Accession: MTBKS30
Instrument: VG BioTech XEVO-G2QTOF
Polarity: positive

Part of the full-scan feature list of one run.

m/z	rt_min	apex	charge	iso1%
128.070	1.20	3.4e2	-	-
256.082	1.20	2.9e2	-	-
187.982	1.20	1.6e2	-	-
174.077	1.22	4.1e2	-	-
124.039	1.22	4.0e2	-	-
264.963	1.22	2.7e2	-	-
148.030	1.23	2.3e2	-	-
423.016	1.23	1.6e2	-	-
287.955	1.23	1.4e2	-	-
420.964	1.23	1.4e2	-	-
291.955	1.23	1.2e2	-	-
435.978	1.25	4.0e2	-	-
391.970	1.25	2.8e2	-	-
440.978	1.26	4.0e2	-	-
158.014	1.28	3.4e2	-	-
68.996	1.28	3.2e2	-	-
193.039	1.28	3.1e2	-	-
204.019	1.28	3.0e2	2	36
232.993	1.28	3.0e2	-	-
440.996	1.28	2.2e2	-	-
141.007	1.28	2.1e2	-	-
210.062	1.28	1.9e2	-	-
307.090	1.29	1.7e2	-	-
287.979	1.29	1.6e2	-	-
134.042	1.29	1.4e2	-	-
336.947	1.29	1.3e2	-	-
348.077	1.33	1.9e2	-	-
158.960	1.33	1.8e2	-	-
171.028	1.33	1.2e2	-	-
232.987	1.35	2.9e2	-	-
104.053	1.35	2.5e2	-	-
335.073	1.37	2.8e2	-	-
346.050	1.37	2.1e2	-	-
395.984	1.37	1.8e2	-	-
180.050	1.38	2.8e2	-	-
391.999	1.38	2.3e2	-	-
410.031	1.38	1.9e2	-	-
291.065	1.38	1.9e2	-	-
251.071	1.40	2.7e2	-	-
264.959	1.40	1.2e2	-	-
172.008	1.41	3.2e2	-	-
262.988	1.41	1.8e2	-	-
340.081	1.41	1.6e2	-	-
187.986	1.41	1.6e2	-	-
131.022	1.45	3.0e2	-	-
423.011	1.45	2.0e2	-	-
232.988	1.47	3.8e2	-	-
154.086	1.47	3.4e2	-	-
144.099	1.47	2.9e2	-	-
682.918	1.47	2.4e2	-	-
433.977	1.47	1.8e2	-	-
141.009	1.48	2.3e2	-	-
231.990	1.50	2.9e2	-	-
874.940	1.50	2.0e2	-	-
115.002	1.50	1.5e2	-	-
204.016	1.50	1.5e2	-	-
391.981	1.52	2.8e2	-	-
87.007	1.52	2.0e2	-	-
308.024	1.52	1.5e2	-	-
442.971	1.53	2.3e2	-	-
436.978	1.53	1.8e2	-	-
277.034	1.53	1.3e2	-	-
172.010	1.58	3.2e2	-	-
291.947	1.58	3.0e2	-	-
204.018	1.58	2.2e2	-	-
428.032	1.59	2.0e2	-	-
123.052	1.59	1.8e2	-	-
84.045	1.59	1.2e2	-	-
291.955	1.60	2.2e2	-	-
110.012	1.60	1.5e2	-	-
256.131	1.61	2.1e2	-	-
332.563	1.61	1.9e2	-	-
381.074	1.61	1.7e2	-	-
190.067	1.61	3.5e2	-	-
128.947	1.61	2.1e2	-	-
172.013	1.62	2.2e2	-	-
131.053	1.62	1.3e2	-	-
287.968	1.63	1.9e2	-	-
235.000	1.63	1.6e2	-	-
123.056	1.63	1.4e2	-	-
128.020	1.63	1.3e2	-	-
175.025	1.64	2.9e2	-	-
256.127	1.64	1.4e2	-	-
179.047	1.64	1.2e2	-	-
182.081	1.64	3.7e2	-	-
409.011	1.64	2.4e2	-	-
277.029	1.64	2.0e2	-	-
184.983	1.64	1.5e2	-	-
428.042	1.64	1.5e2	-	-
102.056	1.64	1.2e2	-	-
113.961	1.65	1.5e2	-	-
202.949	1.65	2.9e2	-	-
277.038	1.65	1.9e2	-	-
127.040	1.66	1.3e2	-	-
198.150	1.66	1.4e2	-	-
96.958	1.66	1.3e2	-	-
172.061	1.67	2.8e2	-	-
344.096	1.67	1.9e2	-	-
263.004	1.67	1.5e2	-	-
189.036	1.67	1.3e2	-	-
143.956	1.68	2.1e2	-	-
128.954	1.68	1.8e2	-	-
381.081	1.68	1.6e2	-	-
172.058	1.68	2.2e2	-	-
289.978	1.68	1.3e2	-	-
123.053	1.68	1.2e2	-	-
201.958	1.69	2.5e2	-	-
130.016	1.69	1.7e2	-	-
291.954	1.69	2.3e2	-	-
332.128	1.72	2.5e2	-	-
113.962	1.72	2.3e2	-	-
198.144	1.72	1.6e2	-	-
228.022	1.72	1.5e2	-	-
287.980	1.72	1.2e2	-	-
113.966	1.73	1.2e2	-	-
84.044	1.73	1.2e2	-	-
228.029	1.73	2.0e2	-	-
136.077	1.74	3.3e2	-	-
428.036	1.74	1.3e2	-	-
230.986	1.74	3.1e2	-	-
130.008	1.74	2.2e2	-	-
229.155	1.74	1.5e2	-	-
186.955	1.74	1.3e2	-	-
277.067	1.75	4.1e2	-	-
277.032	1.75	2.1e2	-	-
186.111	1.75	1.7e2	-	-
175.024	1.75	1.6e2	-	-
335.023	1.75	1.5e2	-	-
263.954	1.76	2.3e2	-	-
127.039	1.76	2.0e2	-	-
166.058	1.76	1.7e2	-	-
201.954	1.77	2.0e2	-	-
145.048	1.77	2.0e2	-	-
290.978	1.77	1.8e2	-	-
119.050	1.77	1.4e2	-	-
279.028	1.77	1.3e2	-	-
183.079	1.78	2.9e2	-	-
408.001	1.78	1.9e2	-	-
188.997	1.78	1.9e2	-	-
289.984	1.78	1.6e2	-	-
291.947	1.78	1.4e2	-	-
319.981	1.78	2.7e2	-	-
242.064	1.78	2.5e2	-	-
123.042	1.78	2.0e2	-	-
235.108	1.78	1.2e2	-	-
147.043	1.79	2.9e2	-	-
247.126	1.79	1.6e2	-	-
176.087	1.79	1.4e2	-	-
261.935	1.79	1.2e2	-	-
213.978	1.80	2.0e2	-	-
259.027	1.80	1.4e2	-	-
130.051	1.81	3.9e2	-	-
147.029	1.81	2.5e2	-	-
122.066	1.81	2.8e2	-	-
156.067	1.81	1.7e2	-	-
202.953	1.83	3.4e2	-	-
148.058	1.83	3.0e2	-	-
613.158	1.83	1.5e2	-	-
200.053	1.83	1.4e2	-	-
202.949	1.83	3.2e2	-	-
318.118	1.83	3.0e2	-	-
321.100	1.83	2.7e2	-	-
156.063	1.84	1.3e2	-	-
241.155	1.85	3.6e2	-	-
194.117	1.87	1.3e2	-	-
176.036	1.88	3.3e2	-	-
136.062	1.89	2.9e2	-	-
130.007	1.89	2.4e2	-	-
308.092	1.89	3.7e2	-	-
142.123	1.89	2.8e2	-	-
198.145	1.89	1.4e2	-	-
114.970	1.89	1.3e2	-	-
184.134	1.89	1.2e2	-	-
128.946	1.90	1.8e2	-	-
186.951	1.90	1.3e2	-	-
186.960	1.90	2.1e2	-	-
307.076	1.90	2.0e2	-	-
166.084	1.90	1.8e2	-	-
169.978	1.90	1.7e2	-	-
113.962	1.90	1.4e2	-	-
405.096	1.91	3.3e2	-	-
230.997	1.91	1.7e2	-	-
201.167	1.91	1.9e2	-	-
171.996	1.91	1.3e2	-	-
229.157	1.91	1.2e2	-	-
143.957	1.92	1.5e2	-	-
102.012	1.92	1.4e2	-	-
182.987	1.92	1.4e2	-	-
229.151	1.92	1.2e2	-	-
143.036	1.93	2.4e2	-	-
201.955	1.93	1.6e2	-	-
477.123	1.93	1.4e2	-	-
163.038	1.93	1.4e2	-	-
203.177	1.93	1.2e2	-	-
128.950	1.94	3.3e2	-	-
152.052	1.94	2.5e2	-	-
182.982	1.94	2.0e2	-	-
96.960	1.94	1.6e2	-	-
141.963	1.95	2.3e2	-	-
139.004	1.95	3.8e2	-	-
